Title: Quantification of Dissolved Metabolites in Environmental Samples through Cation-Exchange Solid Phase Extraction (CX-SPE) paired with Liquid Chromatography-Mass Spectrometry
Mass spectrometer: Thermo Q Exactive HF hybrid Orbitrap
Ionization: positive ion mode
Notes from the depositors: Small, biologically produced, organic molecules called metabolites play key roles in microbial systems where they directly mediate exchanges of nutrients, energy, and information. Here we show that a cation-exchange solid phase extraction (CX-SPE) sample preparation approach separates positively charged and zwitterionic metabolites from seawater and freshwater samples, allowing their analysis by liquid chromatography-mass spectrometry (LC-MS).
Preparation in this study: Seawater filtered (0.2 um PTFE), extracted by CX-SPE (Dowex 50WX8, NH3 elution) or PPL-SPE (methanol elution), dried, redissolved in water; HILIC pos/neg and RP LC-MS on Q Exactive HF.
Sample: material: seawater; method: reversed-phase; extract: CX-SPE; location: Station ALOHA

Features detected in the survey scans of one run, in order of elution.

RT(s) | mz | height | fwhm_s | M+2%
55 | 425.008 | 1.6e5 | 1 | -
55 | 258.043 | 1.6e5 | 1 | -
55 | 311.124 | 1.6e5 | 3 | -
55 | 188.128 | 1.5e5 | 8 | -
55 | 206.139 | 1.5e5 | 3 | -
55 | 169.061 | 1.5e5 | 3 | -
55 | 295.129 | 1.5e5 | 2 | -
55 | 255.134 | 1.4e5 | 4 | -
55 | 298.129 | 1.4e5 | 3 | -
55 | 286.128 | 1.4e5 | 2 | -
55 | 277.040 | 1.4e5 | 1 | -
55 | 213.019 | 1.3e5 | 1 | -
55 | 284.149 | 1.3e5 | 6 | -
55 | 249.123 | 1.3e5 | 2 | -
55 | 237.123 | 1.3e5 | 8 | -
55 | 327.119 | 1.3e5 | 2 | -
55 | 310.128 | 1.2e5 | 2 | -
55 | 162.076 | 1.2e5 | 2 | -
55 | 330.166 | 1.2e5 | 3 | -
55 | 222.984 | 1.2e5 | 2 | -
55 | 159.011 | 1.1e5 | 44 | -
55 | 239.139 | 1.1e5 | 11 | -
55 | 256.129 | 1.1e5 | 3 | -
55 | 225.123 | 1.1e5 | 7 | -
55 | 299.135 | 1.1e5 | 2 | -
55 | 200.103 | 1.0e5 | 2 | -
55 | 329.134 | 1.0e5 | 3 | -
55 | 288.144 | 9.4e4 | 3 | -
55 | 223.071 | 8.5e4 | 2 | -
55 | 179.017 | 4.9e5 | 3 | -
55 | 131.039 | 4.1e5 | 3 | -
55 | 128.030 | 4.0e5 | 2 | -
55 | 236.149 | 3.7e5 | 2 | -
55 | 210.113 | 3.1e5 | 3 | -
55 | 127.527 | 2.4e5 | 2 | -
55 | 218.005 | 2.4e5 | 3 | -
55 | 157.134 | 2.3e5 | 2 | -
55 | 214.025 | 2.2e5 | 2 | -
55 | 197.027 | 2.1e5 | 3 | -
55 | 326.996 | 2.1e5 | 2 | -
55 | 119.531 | 2.1e5 | 3 | -
55 | 112.040 | 1.9e5 | 3 | -
55 | 273.145 | 1.9e5 | 3 | -
55 | 142.546 | 1.9e5 | 2 | -
55 | 259.031 | 1.8e5 | 2 | -
55 | 280.990 | 1.8e5 | 2 | -
55 | 98.024 | 1.6e5 | 2 | -
55 | 248.038 | 1.3e5 | 3 | -
55 | 296.113 | 1.2e5 | 3 | -
55 | 306.039 | 1.1e5 | 2 | -
55 | 294.134 | 1.0e5 | 15 | -
55 | 185.034 | 9.9e4 | 2 | -
55 | 318.155 | 9.6e4 | 3 | -
56 | 132.066 | 4.8e5 | 2 | -
56 | 154.086 | 3.9e5 | 2 | -
56 | 154.057 | 3.7e5 | 2 | -
56 | 243.059 | 3.1e5 | 3 | -
56 | 220.043 | 2.7e5 | 3 | -
56 | 156.051 | 2.2e5 | 2 | -
56 | 245.150 | 1.6e5 | 3 | -
56 | 118.123 | 1.0e5 | 3 | -
56 | 300.000 | 9.9e4 | 3 | -
56 | 201.026 | 8.9e4 | 2 | -
56 | 235.049 | 2.0e5 | 1 | -
56 | 168.102 | 1.9e5 | 5 | -
56 | 133.086 | 1.5e5 | 1 | -
56 | 226.144 | 1.5e5 | 10 | -
56 | 156.038 | 1.5e5 | 2 | -
56 | 177.036 | 1.3e5 | 2 | -
56 | 115.051 | 1.2e5 | 3 | -
56 | 138.028 | 1.1e5 | 1 | -
56 | 180.102 | 3.9e5 | 8 | -
56 | 183.113 | 9.7e4 | 7 | -
57 | 256.118 | 3.3e5 | 3 | -
57 | 190.155 | 2.6e5 | 2 | -
57 | 184.097 | 2.0e5 | 5 | -
57 | 108.081 | 8.9e4 | 7 | -
57 | 111.056 | 4.7e5 | 2 | -
57 | 122.060 | 4.6e5 | 13 | -
57 | 256.176 | 1.5e5 | 2 | -
57 | 233.100 | 1.4e5 | 2 | -
57 | 141.091 | 1.1e5 | 11 | -
57 | 92.523 | 9.3e4 | 6 | -
57 | 97.515 | 8.4e4 | 4 | -
57 | 123.055 | 3.1e5 | 2 | -
57 | 185.042 | 1.5e5 | 5 | -
57 | 216.518 | 1.0e5 | 4 | -
57 | 175.097 | 9.5e4 | 2 | -
58 | 268.154 | 2.7e5 | 3 | -
58 | 268.176 | 2.1e5 | 2 | -
58 | 157.043 | 1.0e5 | 1 | -
58 | 237.000 | 8.8e4 | 14 | -
58 | 110.072 | 8.7e4 | 2 | -
58 | 98.072 | 8.4e4 | 2 | -
58 | 173.020 | 8.0e4 | 1 | -
58 | 183.040 | 7.8e4 | 1 | -
58 | 237.087 | 4.3e5 | 5 | -
58 | 184.003 | 1.6e5 | 5 | -
58 | 163.017 | 1.2e5 | 2 | -
58 | 140.082 | 1.1e5 | 3 | -
58 | 126.972 | 1.0e5 | 198 | -
58 | 99.014 | 9.4e4 | 3 | -
58 | 153.033 | 8.5e4 | 4 | -
58 | 122.019 | 4.5e5 | 155 | -
58 | 116.002 | 4.3e5 | 323 | -
58 | 255.011 | 2.9e5 | 152 | -
58 | 177.055 | 2.7e5 | 34 | -
58 | 260.095 | 1.6e5 | 2 | -
58 | 147.055 | 1.0e5 | 2 | -
58 | 167.963 | 9.7e4 | 26 | -
58 | 298.042 | 9.5e4 | 4 | -
58 | 180.087 | 8.9e4 | 20 | -
58 | 146.060 | 8.5e4 | 4 | -
58 | 266.175 | 8.2e4 | 3 | -
59 | 128.019 | 3.1e5 | 7 | -
59 | 282.170 | 2.1e5 | 4 | -
59 | 243.105 | 1.7e5 | 3 | -
59 | 174.953 | 1.1e5 | 5 | -
59 | 316.053 | 1.1e5 | 4 | -
59 | 94.046 | 8.5e4 | 7 | -
59 | 165.055 | 4.0e5 | 2 | -
59 | 337.017 | 2.0e5 | 2 | -
59 | 129.979 | 1.7e5 | 6 | -
59 | 149.953 | 1.3e5 | 166 | -
59 | 147.044 | 1.3e5 | 2 | -
59 | 148.039 | 1.2e5 | 3 | -
59 | 237.032 | 1.2e5 | 5 | -
59 | 119.049 | 1.2e5 | 2 | -
59 | 342.212 | 1.2e5 | 3 | -
59 | 156.984 | 1.1e5 | 4 | -
59 | 236.985 | 1.1e5 | 5 | -
59 | 230.048 | 9.6e4 | 2 | -
59 | 125.038 | 9.6e4 | 7 | -
59 | 378.043 | 8.7e4 | 2 | -
59 | 258.080 | 8.4e4 | 2 | -
59 | 100.040 | 7.9e4 | 5 | -
59 | 153.066 | 3.8e5 | 3 | -
59 | 214.143 | 2.1e5 | 4 | -
59 | 132.004 | 1.6e5 | 18 | -
59 | 180.990 | 9.3e4 | 4 | -
59 | 218.012 | 9.2e4 | 2 | -
59 | 136.051 | 8.9e4 | 1 | -
59 | 100.510 | 8.3e4 | 9 | -
60 | 218.975 | 4.6e5 | 5 | -
60 | 188.563 | 2.4e5 | 21 | -
60 | 195.959 | 2.2e5 | 5 | -
60 | 162.007 | 1.8e5 | 6 | -
60 | 157.047 | 1.2e5 | 4 | -
60 | 144.982 | 1.1e5 | 26 | -
60 | 350.012 | 1.1e5 | 3 | -
60 | 142.123 | 1.0e5 | 9 | -
60 | 339.069 | 3.7e5 | 5 | -
60 | 255.944 | 1.9e5 | 4 | -
60 | 123.081 | 1.6e5 | 3 | -
60 | 229.155 | 1.4e5 | 3 | -
60 | 260.001 | 1.4e5 | 5 | -
60 | 115.964 | 1.3e5 | 176 | -
60 | 159.059 | 1.2e5 | 2 | -
60 | 104.031 | 1.2e5 | 7 | -
60 | 273.127 | 1.2e5 | 6 | -
60 | 139.087 | 1.1e5 | 4 | -
60 | 141.102 | 1.1e5 | 3 | -
60 | 296.971 | 9.5e4 | 3 | -
60 | 160.987 | 8.8e4 | 4 | -
60 | 155.993 | 8.4e4 | 10 | -
60 | 122.547 | 2.5e5 | 14 | -
60 | 338.996 | 1.3e5 | 3 | -
60 | 142.996 | 1.2e5 | 92 | -
60 | 174.033 | 1.2e5 | 1 | -
60 | 192.102 | 1.0e5 | 14 | -
60 | 225.134 | 9.5e4 | 2 | -
60 | 143.069 | 8.2e4 | 4 | -
61 | 169.032 | 4.4e5 | 2 | -
61 | 101.071 | 2.7e5 | 2 | -
61 | 120.056 | 2.2e5 | 2 | -
61 | 228.032 | 1.9e5 | 2 | -
61 | 166.050 | 1.3e5 | 3 | -
61 | 231.105 | 2.2e5 | 3 | -
61 | 240.159 | 1.8e5 | 4 | -
61 | 266.139 | 1.4e5 | 15 | -
61 | 100.025 | 1.1e5 | 168 | -
61 | 207.089 | 9.4e4 | 2 | -
61 | 196.133 | 1.4e5 | 9 | -
61 | 280.118 | 1.3e5 | 6 | -
61 | 196.060 | 8.6e4 | 9 | -
61 | 241.155 | 8.0e4 | 9 | -
62 | 101.060 | 4.8e5 | 4 | -
62 | 93.045 | 4.1e5 | 2 | -
62 | 281.974 | 2.9e5 | 4 | -
62 | 252.123 | 2.7e5 | 6 | -
62 | 334.978 | 2.4e5 | 4 | -
62 | 396.969 | 2.2e5 | 5 | -
62 | 332.002 | 2.0e5 | 4 | -
62 | 286.165 | 1.9e5 | 3 | -
62 | 246.965 | 1.8e5 | 4 | -
62 | 157.097 | 1.6e5 | 4 | -
62 | 325.034 | 1.6e5 | 3 | -
62 | 297.108 | 1.0e5 | 7 | -
62 | 297.145 | 1.0e5 | 15 | -
62 | 469.979 | 1.0e5 | 2 | -
62 | 400.038 | 9.7e4 | 3 | -
62 | 314.949 | 8.7e4 | 3 | -
62 | 536.084 | 8.1e4 | 3 | -
62 | 336.974 | 8.0e4 | 3 | -
62 | 140.071 | 4.7e5 | 4 | -
62 | 439.048 | 3.7e5 | 3 | -
62 | 250.108 | 3.7e5 | 4 | -
62 | 307.023 | 3.5e5 | 3 | -
62 | 313.991 | 3.5e5 | 4 | -
62 | 456.074 | 3.4e5 | 3 | -
62 | 524.995 | 3.4e5 | 2 | -
62 | 327.980 | 3.1e5 | 4 | -
62 | 220.027 | 3.0e5 | 3 | -
62 | 516.967 | 2.9e5 | 3 | -
62 | 678.989 | 2.9e5 | 3 | -
62 | 302.488 | 2.7e5 | 3 | -
62 | 329.018 | 2.6e5 | 4 | -
62 | 380.000 | 2.6e5 | 3 | -
62 | 542.022 | 2.3e5 | 3 | -
62 | 345.991 | 2.2e5 | 3 | -
62 | 137.023 | 2.0e5 | 2 | -
62 | 306.002 | 1.7e5 | 3 | -
62 | 348.050 | 1.7e5 | 4 | -
62 | 342.945 | 1.7e5 | 3 | -
62 | 477.979 | 1.7e5 | 3 | -
62 | 311.493 | 1.6e5 | 2 | -
62 | 355.976 | 1.6e5 | 4 | -
62 | 495.057 | 1.6e5 | 4 | -
62 | 444.003 | 1.5e5 | 3 | -
62 | 505.950 | 1.3e5 | 3 | -
62 | 326.994 | 1.3e5 | 3 | -
62 | 461.030 | 1.1e5 | 2 | -
62 | 346.968 | 1.1e5 | 3 | -
62 | 383.971 | 1.1e5 | 4 | -
62 | 264.123 | 1.1e5 | 13 | -
62 | 309.108 | 1.1e5 | 6 | -
62 | 226.071 | 1.0e5 | 6 | -
62 | 485.017 | 1.0e5 | 2 | -
62 | 294.980 | 9.5e4 | 3 | -
62 | 355.018 | 9.2e4 | 3 | -
62 | 221.092 | 9.2e4 | 2 | -
62 | 483.968 | 9.1e4 | 2 | -
62 | 290.980 | 9.1e4 | 2 | -
62 | 673.051 | 8.8e4 | 2 | -
62 | 224.983 | 8.6e4 | 2 | -
62 | 325.140 | 8.5e4 | 11 | -
62 | 252.144 | 8.3e4 | 3 | -
62 | 181.061 | 8.0e4 | 8 | -
62 | 326.160 | 7.8e4 | 3 | -
62 | 215.139 | 7.8e4 | 6 | -
62 | 237.054 | 3.2e5 | 3 | -
62 | 250.144 | 2.5e5 | 2 | -
62 | 209.043 | 1.3e5 | 3 | -
62 | 146.081 | 1.1e5 | 3 | -
62 | 315.957 | 9.2e4 | 3 | -
62 | 171.113 | 9.0e4 | 3 | -
62 | 119.090 | 8.5e4 | 119 | -
62 | 144.102 | 4.9e5 | 3 | -
62 | 110.522 | 1.3e5 | 13 | -
62 | 308.149 | 8.6e4 | 3 | -
62 | 137.059 | 7.9e4 | 22 | -
63 | 141.047 | 4.7e5 | 2 | -
63 | 141.034 | 3.2e5 | 3 | -
63 | 216.094 | 3.0e5 | 43 | -
63 | 125.060 | 2.0e5 | 3 | -
63 | 137.071 | 1.9e5 | 3 | -
63 | 183.076 | 1.7e5 | 3 | -
63 | 181.097 | 1.4e5 | 11 | -
63 | 272.092 | 1.2e5 | 2 | -
63 | 182.118 | 1.1e5 | 11 | -
63 | 238.144 | 1.0e5 | 13 | -
63 | 154.050 | 3.2e5 | 3 | -
63 | 113.024 | 2.0e5 | 3 | -
63 | 251.103 | 1.2e5 | 10 | -
63 | 398.022 | 1.9e5 | 2 | -
63 | 252.159 | 9.6e4 | 3 | -
63 | 232.154 | 8.8e4 | 3 | -
63 | 150.055 | 8.1e4 | 7 | -
64 | 99.045 | 4.5e5 | 3 | -
64 | 124.076 | 3.5e5 | 3 | -
64 | 196.028 | 1.8e5 | 3 | -
64 | 194.045 | 1.5e5 | 4 | -
64 | 128.036 | 1.3e5 | 2 | -
64 | 119.031 | 1.1e5 | 2 | -
64 | 144.138 | 9.7e4 | 35 | -
64 | 173.012 | 8.3e4 | 1 | -
64 | 258.080 | 1.6e5 | 2 | -
64 | 279.075 | 1.3e5 | 2 | -
64 | 296.149 | 1.2e5 | 10 | -
64 | 327.119 | 9.4e4 | 5 | -
64 | 173.092 | 9.0e4 | 2 | -
64 | 274.111 | 3.9e5 | 3 | -
64 | 177.112 | 1.7e5 | 2 | -
64 | 233.079 | 1.3e5 | 2 | -
64 | 103.087 | 7.9e4 | 2 | -
65 | 412.043 | 4.8e5 | 2 | -
65 | 133.086 | 3.2e5 | 3 | -
65 | 115.076 | 3.1e5 | 3 | -
65 | 453.069 | 2.3e5 | 2 | -
65 | 254.139 | 2.2e5 | 9 | -
65 | 135.548 | 1.9e5 | 2 | -
65 | 168.059 | 1.5e5 | 1 | -
65 | 95.061 | 1.2e5 | 2 | -
65 | 169.069 | 1.1e5 | 3 | -
65 | 155.069 | 9.1e4 | 10 | -
65 | 127.058 | 8.8e4 | 2 | -
65 | 182.104 | 8.0e4 | 2 | -
65 | 113.065 | 4.5e5 | 2 | -
65 | 126.041 | 4.3e5 | 2 | -
65 | 254.160 | 3.8e5 | 3 | -
65 | 170.562 | 3.6e5 | 2 | -
65 | 168.066 | 3.3e5 | 4 | -
65 | 152.128 | 3.2e5 | 3 | -
65 | 132.072 | 3.2e5 | 2 | -
65 | 269.086 | 3.1e5 | 2 | -
65 | 136.087 | 3.0e5 | 2 | -
65 | 114.534 | 3.0e5 | 2 | -
65 | 114.049 | 2.9e5 | 2 | -
65 | 135.102 | 2.9e5 | 4 | -
65 | 215.028 | 2.8e5 | 2 | -
65 | 209.102 | 2.7e5 | 3 | -
65 | 272.027 | 2.3e5 | 2 | -
65 | 147.056 | 2.3e5 | 2 | -
65 | 159.054 | 2.2e5 | 2 | -
65 | 144.052 | 2.2e5 | 2 | -
65 | 154.098 | 1.9e5 | 2 | -
65 | 205.044 | 1.9e5 | 2 | -
65 | 234.077 | 1.5e5 | 2 | -
65 | 117.091 | 1.4e5 | 3 | -
65 | 232.081 | 1.4e5 | 2 | -
65 | 428.015 | 1.3e5 | 2 | -
65 | 340.117 | 1.3e5 | 1 | -
65 | 179.082 | 1.2e5 | 3 | -
65 | 180.159 | 1.2e5 | 4 | -
65 | 246.070 | 1.2e5 | 2 | -
65 | 280.176 | 1.1e5 | 2 | -
65 | 299.091 | 1.1e5 | 1 | -
65 | 138.566 | 8.8e4 | 2 | -
65 | 248.003 | 8.5e4 | 2 | -
65 | 127.050 | 8.2e4 | 3 | -
65 | 251.075 | 8.0e4 | 2 | -
65 | 232.583 | 2.2e5 | 2 | -
65 | 219.054 | 2.0e5 | 3 | -
65 | 231.000 | 1.9e5 | 2 | -
65 | 284.113 | 1.7e5 | 4 | -
65 | 257.186 | 1.5e5 | 2 | -
65 | 221.075 | 1.5e5 | 3 | -
65 | 116.547 | 1.4e5 | 3 | -
65 | 308.016 | 1.3e5 | 3 | -
65 | 300.202 | 1.2e5 | 4 | -
65 | 167.068 | 9.6e4 | 4 | -
65 | 226.129 | 9.3e4 | 3 | -
65 | 123.055 | 8.1e4 | 2 | -
65 | 245.121 | 7.8e4 | 3 | -
66 | 231.084 | 2.7e5 | 3 | -
66 | 212.114 | 2.3e5 | 2 | -
66 | 239.952 | 1.1e5 | 2 | -
66 | 210.149 | 4.0e5 | 5 | -
66 | 191.139 | 3.7e5 | 3 | -
66 | 272.170 | 1.2e5 | 3 | -
66 | 303.126 | 1.0e5 | 4 | -
66 | 208.118 | 8.5e4 | 2 | -
66 | 239.048 | 8.3e4 | 2 | -
66 | 222.149 | 2.0e5 | 7 | -
66 | 223.097 | 1.3e5 | 70 | -
67 | 189.123 | 2.0e5 | 4 | -
67 | 322.017 | 1.8e5 | 2 | -
67 | 125.036 | 1.7e5 | 3 | -
67 | 256.100 | 1.3e5 | 2 | -
67 | 264.159 | 1.1e5 | 3 | -
67 | 363.044 | 9.8e4 | 2 | -
67 | 195.113 | 1.4e5 | 3 | -
67 | 109.092 | 1.1e5 | 3 | -
67 | 338.012 | 9.1e4 | 2 | -
67 | 189.060 | 8.5e4 | 12 | -
67 | 127.125 | 5.0e5 | 3 | -
67 | 173.130 | 4.6e5 | 3 | -
67 | 218.012 | 1.7e5 | 3 | -
67 | 241.017 | 1.5e5 | 2 | -
67 | 155.107 | 1.5e5 | 4 | -
67 | 258.043 | 1.0e5 | 2 | -
67 | 137.096 | 9.8e4 | 3 | -
67 | 99.014 | 8.7e4 | 3 | -
68 | 112.040 | 4.7e5 | 2 | -
68 | 312.202 | 1.3e5 | 3 | -
68 | 213.925 | 1.1e5 | 5 | -
68 | 149.060 | 9.4e4 | 6 | -
68 | 353.012 | 8.2e4 | 3 | -
68 | 103.055 | 2.9e5 | 3 | -
68 | 283.990 | 1.7e5 | 3 | -
68 | 168.102 | 1.6e5 | 5 | -
68 | 204.123 | 1.3e5 | 4 | -
68 | 240.087 | 9.6e4 | 10 | -
68 | 168.138 | 8.6e4 | 13 | -
68 | 325.017 | 4.1e5 | 3 | -
68 | 322.979 | 2.6e5 | 3 | -
68 | 302.001 | 1.3e5 | 3 | -
68 | 297.996 | 9.1e4 | 2 | -
68 | 100.510 | 8.9e4 | 7 | -
68 | 380.974 | 7.9e4 | 3 | -
